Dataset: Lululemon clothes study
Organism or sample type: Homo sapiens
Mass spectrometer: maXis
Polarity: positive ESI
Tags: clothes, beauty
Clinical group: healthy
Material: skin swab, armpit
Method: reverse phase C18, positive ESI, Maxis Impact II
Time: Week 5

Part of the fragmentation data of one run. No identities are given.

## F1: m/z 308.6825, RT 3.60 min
strong (>30%): 85.028 93.070 144.009 179.050 307.162
medium (5-30%): 109.103 116.015 121.097 152.031 162.024 174.105 207.074 269.917 274.187 284.185 291.196 300.176 301.179

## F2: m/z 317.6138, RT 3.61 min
strong (>30%): 107.048 129.065 158.995 185.040 201.008 291.038
medium (5-30%): 146.017 162.032 177.009 185.013 194.048 249.030 282.164 283.167 299.148 299.194 304.101 309.047

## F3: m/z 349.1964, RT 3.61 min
strong (>30%): 349.196
medium (5-30%): 107.070 133.049 139.051 162.025 164.112 173.058 207.020 207.049 211.134 225.110 233.122 251.094 251.164 256.060 311.148 335.818 347.145

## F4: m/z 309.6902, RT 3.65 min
strong (>30%): 162.020 179.049
medium (5-30%): 86.029 95.082 119.088 144.011 145.044 161.037 161.093 175.105 177.034 181.047 183.100 189.066 249.173 255.102 291.209 307.191

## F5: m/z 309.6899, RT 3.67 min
strong (>30%): 162.021 179.047
medium (5-30%): 76.021 83.086 86.032 116.018 121.098 138.067 151.053 163.029 180.051 181.047 181.923 189.008 221.204 279.120 293.105 293.207

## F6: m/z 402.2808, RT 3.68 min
strong (>30%): 402.285
medium (5-30%): 85.027 99.089 125.097 145.054 163.150 173.022 195.169 195.197 215.100 221.115 225.182 350.195 357.168 365.858 378.048 384.098 400.264

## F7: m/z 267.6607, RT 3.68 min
strong (>30%): 100.115 116.017 162.021 163.025 195.179 217.079 244.023
medium (5-30%): 85.027 115.031 130.084 144.008 171.069 190.091 199.080 226.969 230.127 240.949 248.024

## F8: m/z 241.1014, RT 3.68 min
strong (>30%): 107.083 111.976 133.102 155.109 167.041 173.134 177.093 198.076 202.107 207.138 209.143 219.976 223.124 229.092

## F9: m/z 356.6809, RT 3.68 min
strong (>30%): 104.108 162.020 170.098 179.011 179.046 184.076
medium (5-30%): 130.050 185.075 187.075 251.104 255.118 259.177 279.193 303.124 313.235 346.174 347.688 356.681

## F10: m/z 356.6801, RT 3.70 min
strong (>30%): 162.021 179.047 184.072
medium (5-30%): 86.102 104.089 107.050 116.015 125.095 144.017 164.036 167.121 185.075 203.070 250.139 258.110 299.143 327.816 338.902

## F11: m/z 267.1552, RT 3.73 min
strong (>30%): 248.086 249.141 267.156
medium (5-30%): 100.027 104.105 110.062 115.110 121.081 138.062 139.086 184.072 199.873 212.921 224.068 249.050 249.110 251.164 257.126

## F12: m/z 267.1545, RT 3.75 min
strong (>30%): 267.157
medium (5-30%): 81.065 101.059 125.055 139.112 147.073 163.022 165.104 183.100 187.116 209.114 212.916 228.105 233.158 240.020 248.937 249.139 249.217

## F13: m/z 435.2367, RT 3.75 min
strong (>30%): 94.033 133.097 151.029 162.017 209.060 213.148 233.116 234.099 235.080 239.135 277.134 295.144 305.240 349.011 398.241 416.152 419.138 433.265

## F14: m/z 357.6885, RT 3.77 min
strong (>30%): 179.048 184.073
medium (5-30%): 76.020 104.105 144.010 162.022 163.025 180.050 185.076 258.110
weak (<5%): 95.049 161.133 177.032 348.687 357.693

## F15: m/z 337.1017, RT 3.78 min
strong (>30%): 337.104
medium (5-30%): 131.086 142.023 179.040 184.074 206.081 213.098 222.928 228.065 241.054 241.955 253.108 255.198 288.909 326.134 329.263 329.712 335.185

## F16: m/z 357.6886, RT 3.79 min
strong (>30%): 162.019 179.048 184.072
medium (5-30%): 76.021 101.101 104.106 109.101 138.132 150.136 151.151 163.024 166.060 184.113 185.081 209.959 256.197 336.691 355.701

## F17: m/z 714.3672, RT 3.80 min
strong (>30%): 104.106 184.074 714.375
medium (5-30%): 105.087 167.072 185.074 251.069 253.165 337.188 348.025 422.234 498.153 599.187 669.130 696.191 696.374 697.374 712.044

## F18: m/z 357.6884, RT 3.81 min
strong (>30%): 162.021 179.048 184.072
medium (5-30%): 95.083 104.106 116.015 144.010 151.147 180.050 258.110
weak (<5%): 76.021 83.084 86.096 124.999 179.144 181.041 357.690

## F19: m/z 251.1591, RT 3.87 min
strong (>30%): 251.160
medium (5-30%): 99.045 109.099 136.985 161.093 170.911 176.949 198.923 200.152 210.967 215.144 215.890 224.907 227.062 228.047 233.156 234.952 239.141

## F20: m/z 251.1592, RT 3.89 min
strong (>30%): 251.162
medium (5-30%): 84.959 125.093 133.104 169.125 175.068 175.110 183.030 194.949 204.942 205.156 221.070 223.151 227.960 231.989 232.930 233.155 241.193

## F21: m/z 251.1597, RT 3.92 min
strong (>30%): 251.159
medium (5-30%): 83.053 95.080 107.072 109.064 133.095 168.075 192.082 209.939 212.068 214.951 216.136 216.947 229.964 233.091 234.956 235.157 235.967

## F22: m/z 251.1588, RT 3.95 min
strong (>30%): 251.162
medium (5-30%): 117.093 133.074 149.091 158.929 180.108 198.926 205.162 217.091 232.074 232.970 234.934 235.989 246.070 246.924 246.986

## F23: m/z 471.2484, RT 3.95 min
strong (>30%): 161.059 161.106 179.049 233.079 261.107 275.192 299.095 309.146 347.026 357.144 413.129 471.252
medium (5-30%): 102.107 115.112 202.132 263.032 378.838 458.172

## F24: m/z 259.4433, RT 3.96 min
strong (>30%): 84.031 95.086 104.115 119.084 139.992 145.099 159.070 171.117 174.929 182.088 184.077 185.075 225.077 231.053 232.083 234.776 240.124 248.090

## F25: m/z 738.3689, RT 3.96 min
strong (>30%): 184.073 738.379
medium (5-30%): 104.106 104.124 247.074 258.117 277.173 290.099 305.090 327.135 357.142 365.222 406.466 407.993 579.281 601.335 669.260 720.366

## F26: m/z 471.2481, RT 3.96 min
strong (>30%): 97.064 111.084 135.108 179.043 275.170 311.156 357.145 471.249
medium (5-30%): 119.056 155.032 163.109 194.068 224.101 307.152 309.150 331.406 340.113 421.338

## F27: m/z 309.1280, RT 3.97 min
strong (>30%): 307.156 309.128
medium (5-30%): 95.084 162.111 163.111 175.085 179.043 189.134 195.901 205.030 209.123 221.076 231.140 255.067 275.164 282.139 299.905 307.191

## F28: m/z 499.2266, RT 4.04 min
strong (>30%): 261.110
medium (5-30%): 87.055 113.964 123.123 190.966 211.932 223.059 249.076 261.140 262.109 271.097 343.156 362.158 404.497 459.102 464.139 472.088 482.141

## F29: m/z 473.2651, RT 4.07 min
strong (>30%): 121.103 162.019 179.047 195.133 198.149 256.136 261.106 275.201 277.214 359.132 359.161 368.075 455.260 457.044 471.260 473.270
medium (5-30%): 93.074 163.142

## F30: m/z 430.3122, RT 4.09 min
strong (>30%): 430.316
medium (5-30%): 83.049 85.025 88.037 145.047 155.069 189.115 191.180 192.059 196.135 207.129 245.103 254.202 261.112 300.115 352.098 353.231 420.705
